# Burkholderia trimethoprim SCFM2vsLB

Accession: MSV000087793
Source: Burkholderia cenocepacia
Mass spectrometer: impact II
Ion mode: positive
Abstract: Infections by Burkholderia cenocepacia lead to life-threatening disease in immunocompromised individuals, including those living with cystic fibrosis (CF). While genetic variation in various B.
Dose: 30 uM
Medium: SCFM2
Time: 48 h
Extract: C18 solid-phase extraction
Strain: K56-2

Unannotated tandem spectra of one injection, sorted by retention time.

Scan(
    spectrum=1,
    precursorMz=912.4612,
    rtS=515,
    mz_array=[70.0649, 120.0810, 147.0773, 217.1341, 233.1660, 244.0933, 245.1289, 261.1603, 262.1581, 295.1448, 358.2135, 363.2086, 391.1612, 392.1973, 408.1885, 477.2857, 506.2408, 524.2515, 555.2575, 635.2825, 652.3085, 912.4609],
    intensity_array=[8, 13, 9, 45, 11, 5, 37, 18, 9, 4, 5, 5, 5, 21, 9, 3, 8, 3, 2, 3, 15, 100]
)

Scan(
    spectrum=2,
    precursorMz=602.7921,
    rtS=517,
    mz_array=[84.0443, 115.0865, 130.0652, 147.0764, 159.0923, 170.0602, 197.0927, 215.1029, 256.1453, 261.1193, 284.1400, 310.1768, 328.1860, 447.1992, 475.2541, 594.2802, 602.7924],
    intensity_array=[10, 32, 21, 30, 31, 5, 56, 100, 20, 13, 26, 12, 6, 7, 16, 11, 38]
)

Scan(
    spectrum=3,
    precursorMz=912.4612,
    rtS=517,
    mz_array=[70.0649, 120.0809, 147.0769, 217.1340, 233.1653, 244.0934, 245.1287, 261.1606, 262.1583, 267.1489, 295.1447, 335.2126, 358.2133, 363.2078, 392.1971, 408.1883, 506.2408, 524.2522, 555.2578, 635.2852, 652.3093, 912.4609],
    intensity_array=[9, 14, 9, 41, 13, 5, 39, 19, 8, 3, 3, 3, 4, 6, 19, 10, 8, 3, 3, 3, 15, 100]
)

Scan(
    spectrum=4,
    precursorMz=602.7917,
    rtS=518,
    mz_array=[84.0448, 115.0870, 130.0646, 147.0769, 159.0922, 170.0596, 197.0926, 215.1027, 244.0933, 256.1451, 261.1193, 284.1404, 310.1776, 328.1880, 447.1986, 475.2554, 594.2798, 602.7919],
    intensity_array=[10, 28, 19, 27, 35, 5, 59, 100, 8, 19, 11, 23, 12, 8, 5, 17, 10, 30]
)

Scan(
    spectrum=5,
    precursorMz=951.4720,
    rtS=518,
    mz_array=[70.0653, 120.0811, 159.0920, 217.1344, 233.1650, 245.1290, 261.1606, 262.1584, 284.1045, 301.1306, 334.1544, 358.2130, 392.1965, 402.2186, 431.2093, 447.2003, 477.2850, 545.2505, 563.2608, 674.2975, 691.3201, 951.4714],
    intensity_array=[5, 6, 10, 30, 9, 30, 13, 7, 4, 8, 4, 5, 3, 4, 14, 9, 2, 6, 2, 3, 13, 100]
)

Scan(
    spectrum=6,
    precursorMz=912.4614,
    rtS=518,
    mz_array=[70.0652, 120.0812, 147.0765, 217.1344, 233.1659, 245.1289, 261.1602, 295.1472, 358.2137, 392.1979, 408.1874, 477.2850, 506.2422, 652.3088, 912.4595],
    intensity_array=[10, 14, 8, 42, 10, 40, 17, 3, 5, 19, 8, 2, 7, 12, 100]
)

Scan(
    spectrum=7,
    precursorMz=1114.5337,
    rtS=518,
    mz_array=[70.0653, 120.0814, 233.1648, 256.1449, 261.1605, 284.1399, 310.1401, 358.2112, 390.1772, 431.2076, 516.2980, 545.2519, 554.2254, 571.2514, 673.3115, 691.3595, 854.3814, 1114.5341],
    intensity_array=[4, 2, 3, 22, 11, 18, 5, 4, 3, 12, 3, 5, 1, 4, 3, 3, 19, 100]
)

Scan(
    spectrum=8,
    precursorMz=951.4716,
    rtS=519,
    mz_array=[70.0648, 120.0809, 159.0921, 217.1338, 233.1650, 245.1289, 261.1196, 262.1584, 284.1045, 301.1294, 358.2137, 392.1967, 431.2085, 447.1998, 545.2515, 691.3198, 951.4719],
    intensity_array=[7, 6, 10, 26, 8, 27, 14, 5, 3, 8, 5, 3, 13, 10, 6, 14, 100]
)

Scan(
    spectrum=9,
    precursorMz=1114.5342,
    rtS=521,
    mz_array=[70.0650, 120.0811, 159.0923, 243.1094, 256.1446, 261.1598, 284.1395, 310.1405, 358.2129, 390.1783, 403.2153, 431.2085, 516.2961, 545.2525, 571.2496, 663.3657, 673.3082, 691.3601, 788.3782, 854.3828, 1114.5350],
    intensity_array=[3, 2, 2, 4, 23, 11, 19, 5, 5, 4, 2, 12, 2, 5, 3, 2, 3, 4, 2, 19, 100]
)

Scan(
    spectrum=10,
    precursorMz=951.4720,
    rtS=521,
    mz_array=[70.0650, 217.1340, 233.1670, 245.1289, 261.1593, 301.1311, 358.2125, 431.2076, 447.2003, 691.3201, 951.4705],
    intensity_array=[5, 28, 9, 23, 11, 6, 4, 12, 8, 10, 100]
)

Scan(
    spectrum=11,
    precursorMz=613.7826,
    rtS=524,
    mz_array=[70.0654, 115.0864, 197.0930, 613.7831],
    intensity_array=[5, 15, 24, 100]
)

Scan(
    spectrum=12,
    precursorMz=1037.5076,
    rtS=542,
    mz_array=[70.0651, 215.1026, 256.1448, 284.1396, 334.1556, 431.2087, 563.2609, 823.4174, 1037.5062],
    intensity_array=[2, 18, 16, 29, 3, 10, 23, 3, 100]
)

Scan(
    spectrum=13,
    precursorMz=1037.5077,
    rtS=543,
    mz_array=[70.0651, 215.1028, 256.1448, 261.1603, 284.1394, 310.1767, 334.1567, 358.2143, 431.2081, 475.2559, 546.2321, 563.2612, 823.4125, 1037.5063],
    intensity_array=[3, 19, 17, 6, 32, 5, 4, 3, 15, 4, 4, 24, 2, 100]
)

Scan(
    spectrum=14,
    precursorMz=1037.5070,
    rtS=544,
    mz_array=[70.0650, 215.1031, 256.1446, 261.1594, 284.1399, 310.1757, 334.1553, 358.2146, 431.2076, 475.2550, 516.2974, 546.2353, 563.2614, 823.4162, 1037.5079],
    intensity_array=[2, 20, 19, 6, 35, 6, 4, 2, 16, 5, 2, 4, 29, 3, 100]
)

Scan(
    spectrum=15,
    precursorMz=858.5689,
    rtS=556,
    mz_array=[300.1116, 312.1598, 313.1631, 330.1701, 348.1808, 384.2052, 397.2133, 399.2274, 468.2976, 512.3121, 555.3666, 585.3628],
    intensity_array=[5, 41, 6, 34, 16, 8, 14, 5, 7, 44, 28, 100]
)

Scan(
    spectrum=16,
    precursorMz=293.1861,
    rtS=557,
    mz_array=[95.0341, 122.0581, 179.1283, 200.0957, 211.1182, 223.1417, 250.1485, 266.1967],
    intensity_array=[29, 21, 100, 5, 54, 95, 4, 48]
)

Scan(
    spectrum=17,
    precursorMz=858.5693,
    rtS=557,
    mz_array=[312.1599, 330.1692, 348.1816, 397.2125, 399.2264, 468.2981, 512.3115, 555.3659, 585.3638],
    intensity_array=[37, 30, 15, 14, 7, 7, 43, 29, 100]
)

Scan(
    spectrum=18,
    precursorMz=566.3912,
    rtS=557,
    mz_array=[95.0342, 179.1286, 211.1179, 223.1421, 244.2146, 266.1969, 296.1949],
    intensity_array=[5, 25, 12, 24, 6, 11, 100]
)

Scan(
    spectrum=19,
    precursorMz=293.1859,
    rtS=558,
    mz_array=[95.0337, 122.0576, 179.1279, 194.1152, 223.1418, 240.1802],
    intensity_array=[23, 19, 100, 7, 79, 4]
)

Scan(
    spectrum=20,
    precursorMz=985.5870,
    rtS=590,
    mz_array=[72.0806, 159.0919, 270.1819, 272.1762, 300.1713, 318.1816, 369.2505, 385.2228, 456.2616, 555.3247, 985.5840],
    intensity_array=[5, 21, 32, 12, 19, 20, 10, 6, 7, 5, 100]
)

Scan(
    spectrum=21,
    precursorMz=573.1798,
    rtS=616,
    mz_array=[91.0542, 119.0855, 377.0562, 455.1017, 573.1790],
    intensity_array=[29, 100, 11, 8, 33]
)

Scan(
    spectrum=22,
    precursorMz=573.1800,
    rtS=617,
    mz_array=[119.0856, 377.0557, 455.1028, 573.1799],
    intensity_array=[100, 11, 8, 33]
)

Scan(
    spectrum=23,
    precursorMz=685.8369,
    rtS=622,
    mz_array=[70.0654, 86.0960, 115.0859, 120.0810, 136.0758, 685.8349],
    intensity_array=[6, 5, 9, 13, 15, 100]
)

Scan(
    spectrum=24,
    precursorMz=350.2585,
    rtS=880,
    mz_array=[131.0021, 231.1443, 295.1947, 350.2578],
    intensity_array=[37, 10, 30, 100]
)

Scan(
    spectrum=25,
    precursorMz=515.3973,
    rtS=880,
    mz_array=[95.0861, 112.0288, 131.0016, 194.1256, 231.1437, 295.1950, 313.2058, 350.2579, 387.2422, 515.3958],
    intensity_array=[8, 40, 19, 4, 56, 24, 18, 100, 27, 43]
)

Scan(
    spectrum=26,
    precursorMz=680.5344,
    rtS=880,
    mz_array=[231.1433, 350.2583, 353.2662, 515.3958],
    intensity_array=[11, 56, 100, 26]
)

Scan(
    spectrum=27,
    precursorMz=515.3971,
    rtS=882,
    mz_array=[71.0852, 85.1014, 112.0286, 131.0019, 223.0494, 231.1436, 240.1500, 295.1950, 313.2054, 331.2177, 350.2583, 387.2423, 515.3961],
    intensity_array=[4, 8, 33, 16, 27, 49, 8, 22, 17, 9, 100, 22, 37]
)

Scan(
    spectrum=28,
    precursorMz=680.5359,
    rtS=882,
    mz_array=[231.1435, 350.2587, 353.2667, 354.2701, 515.3961],
    intensity_array=[9, 52, 100, 14, 22]
)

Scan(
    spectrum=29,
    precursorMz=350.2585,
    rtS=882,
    mz_array=[81.0703, 85.1012, 95.0857, 112.0287, 131.0023, 223.0498, 295.1950, 313.2062, 331.2176, 350.2588],
    intensity_array=[6, 9, 11, 31, 69, 15, 45, 36, 22, 100]
)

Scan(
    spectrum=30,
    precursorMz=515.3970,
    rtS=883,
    mz_array=[71.0854, 85.1013, 112.0282, 131.0016, 223.0494, 231.1437, 240.1496, 295.1953, 313.2062, 331.2160, 350.2580, 387.2429, 515.3961],
    intensity_array=[5, 6, 32, 15, 32, 48, 5, 22, 15, 10, 100, 19, 37]
)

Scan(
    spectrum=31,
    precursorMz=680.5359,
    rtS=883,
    mz_array=[231.1433, 350.2584, 353.2664, 515.3958],
    intensity_array=[10, 58, 100, 22]
)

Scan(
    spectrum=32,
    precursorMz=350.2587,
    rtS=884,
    mz_array=[85.1016, 112.0285, 131.0017, 295.1955, 313.2058, 350.2582],
    intensity_array=[11, 36, 77, 53, 40, 100]
)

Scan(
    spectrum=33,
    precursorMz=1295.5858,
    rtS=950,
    mz_array=[637.3050, 659.2865, 660.2900, 977.9349, 1293.5895, 1295.5813],
    intensity_array=[9, 100, 35, 13, 10, 48]
)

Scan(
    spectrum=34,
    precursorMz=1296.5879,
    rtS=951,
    mz_array=[637.3024, 659.2860, 660.2895, 977.9363, 1293.5969, 1296.5842],
    intensity_array=[6, 100, 42, 17, 5, 50]
)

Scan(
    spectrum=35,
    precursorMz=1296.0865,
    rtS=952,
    mz_array=[659.2859, 660.2888, 977.9380],
    intensity_array=[100, 36, 25]
)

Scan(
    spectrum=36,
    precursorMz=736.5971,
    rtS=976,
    mz_array=[245.1597, 378.2893, 381.2976, 557.4423],
    intensity_array=[5, 35, 100, 19]
)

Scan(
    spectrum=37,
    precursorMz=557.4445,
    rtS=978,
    mz_array=[85.1014, 112.0283, 131.0020, 245.1596, 323.2278, 378.2895, 415.2737, 557.4418],
    intensity_array=[10, 41, 15, 97, 24, 100, 33, 79]
)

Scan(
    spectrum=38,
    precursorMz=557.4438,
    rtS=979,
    mz_array=[85.1015, 112.0284, 245.1597, 323.2265, 341.2372, 378.2896, 415.2744, 557.4437],
    intensity_array=[9, 32, 93, 19, 21, 100, 25, 65]
)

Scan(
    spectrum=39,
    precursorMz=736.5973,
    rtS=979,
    mz_array=[245.1600, 378.2901, 381.2980, 557.4420],
    intensity_array=[5, 42, 100, 19]
)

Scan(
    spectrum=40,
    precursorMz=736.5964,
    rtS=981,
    mz_array=[245.1596, 378.2897, 381.2982, 557.4422],
    intensity_array=[5, 41, 100, 23]
)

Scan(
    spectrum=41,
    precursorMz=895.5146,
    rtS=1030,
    mz_array=[111.9221, 178.1206, 198.9909, 234.1828, 238.0506, 250.1773, 254.0466, 265.1889, 294.1801, 324.1257, 337.1184, 352.1296, 355.1291, 368.1244, 623.3168, 895.5141],
    intensity_array=[2, 4, 4, 7, 5, 9, 5, 14, 4, 4, 18, 4, 5, 9, 7, 100]
)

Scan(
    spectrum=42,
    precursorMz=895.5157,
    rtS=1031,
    mz_array=[92.0471, 129.9324, 178.1203, 180.9810, 234.1838, 238.0502, 248.1627, 250.1792, 254.0462, 256.0617, 265.1890, 294.1790, 322.1091, 324.1240, 337.1178, 351.1229, 355.1292, 368.1252, 623.3188, 893.5191, 895.5137],
    intensity_array=[3, 4, 8, 4, 13, 8, 6, 12, 5, 10, 14, 8, 4, 5, 24, 6, 8, 12, 8, 6, 100]
)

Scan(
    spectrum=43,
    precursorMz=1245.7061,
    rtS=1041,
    mz_array=[786.3663, 899.4508, 972.5015, 1015.5443, 1243.6906, 1245.7050],
    intensity_array=[10, 5, 46, 7, 12, 100]
)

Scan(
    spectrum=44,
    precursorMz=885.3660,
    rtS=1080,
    mz_array=[91.0544, 119.0855, 377.0557, 649.2108, 689.2427, 767.2881, 885.3647],
    intensity_array=[15, 100, 9, 6, 7, 4, 57]
)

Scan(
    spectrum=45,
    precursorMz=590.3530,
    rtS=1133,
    mz_array=[86.0602, 157.1459, 244.2144, 504.2210],
    intensity_array=[9, 48, 100, 10]
)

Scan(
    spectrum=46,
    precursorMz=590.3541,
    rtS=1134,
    mz_array=[86.0599, 127.1113, 157.1461, 227.2120, 244.2147, 504.2264],
    intensity_array=[9, 6, 51, 19, 100, 13]
)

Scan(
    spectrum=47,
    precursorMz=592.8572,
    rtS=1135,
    mz_array=[86.0597, 114.0919, 157.1465, 212.2000, 227.2117, 244.2145, 505.2272],
    intensity_array=[12, 6, 46, 5, 19, 100, 7]
)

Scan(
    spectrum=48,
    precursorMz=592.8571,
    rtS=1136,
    mz_array=[73.0522, 86.0595, 114.0913, 157.1456, 201.1597, 227.2124, 244.2147, 274.2126, 504.2252, 506.2272],
    intensity_array=[6, 10, 8, 41, 4, 23, 100, 9, 7, 6]
)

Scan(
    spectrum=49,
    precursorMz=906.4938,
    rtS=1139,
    mz_array=[212.2023, 418.1644, 435.1663, 504.2253, 517.2346, 534.2221, 574.3007, 642.3528, 647.3062, 690.3592, 876.4943, 906.4930],
    intensity_array=[6, 4, 16, 54, 5, 58, 14, 7, 7, 10, 46, 100]
)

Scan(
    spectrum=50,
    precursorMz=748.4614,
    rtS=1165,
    mz_array=[119.0854, 133.0647, 731.4332],
    intensity_array=[100, 7, 21]
)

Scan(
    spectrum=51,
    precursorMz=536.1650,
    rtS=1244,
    mz_array=[73.0466, 147.0659, 149.0451, 167.0562, 207.0327, 221.0842, 223.0652, 225.0429, 265.0202, 281.0517, 299.0623, 326.9668, 341.0187, 344.9778, 415.0369, 503.1076, 519.1396, 536.1665],
    intensity_array=[29, 52, 44, 6, 9, 13, 7, 8, 5, 100, 71, 15, 6, 13, 8, 23, 17, 14]
)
